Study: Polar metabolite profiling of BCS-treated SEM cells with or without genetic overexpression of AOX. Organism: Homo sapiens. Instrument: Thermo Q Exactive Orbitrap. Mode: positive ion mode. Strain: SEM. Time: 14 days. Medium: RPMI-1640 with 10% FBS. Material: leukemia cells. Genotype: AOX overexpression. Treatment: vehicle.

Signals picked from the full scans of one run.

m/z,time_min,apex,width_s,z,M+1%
173.164,6.79,1.7e5,14,-,-
182.027,6.79,1.2e5,48,-,-
146.044,6.79,9.4e4,35,-,-
161.164,6.81,5.0e5,32,1,9
205.104,6.81,3.3e5,14,-,-
145.072,6.81,1.3e5,12,-,-
134.081,6.81,1.1e5,18,-,-
133.072,6.81,1.1e5,14,-,-
159.149,6.81,8.0e4,14,-,-
232.042,6.84,2.9e5,33,-,-
214.032,6.84,1.7e5,35,-,-
227.086,6.84,1.7e5,15,-,-
124.024,6.84,1.0e5,8,-,-
261.120,6.86,4.7e4,29,-,-
202.118,6.89,8.9e4,29,-,-
182.044,6.89,5.4e4,18,-,-
321.091,6.89,5.1e4,11,-,-
148.096,6.91,2.6e5,18,-,-
345.085,6.91,1.9e5,29,1,24
94.065,6.91,3.8e4,32,-,-
300.068,6.94,2.7e5,17,1,14
166.097,6.94,1.5e5,15,-,-
260.076,6.94,4.8e4,24,-,-
89.071,6.94,4.2e4,48,-,-
397.142,6.96,2.1e5,14,-,-
130.086,6.96,1.9e5,18,-,-
444.377,6.96,1.5e5,125,-,-
120.060,6.96,6.3e4,17,-,-
327.102,6.96,5.0e4,12,-,-
316.041,6.96,5.0e4,18,-,-
214.143,6.99,4.2e5,12,1,12
440.940,6.99,1.0e5,70,-,-
203.138,7.02,5.5e5,15,1,11
85.028,7.02,7.3e4,21,-,-
120.069,7.02,6.2e4,11,-,-
166.122,7.02,6.2e4,11,-,-
358.195,7.02,6.0e4,18,-,-
84.044,7.04,3.1e5,23,-,-
721.500,7.04,1.3e5,85,-,-
224.039,7.04,1.1e5,18,-,-
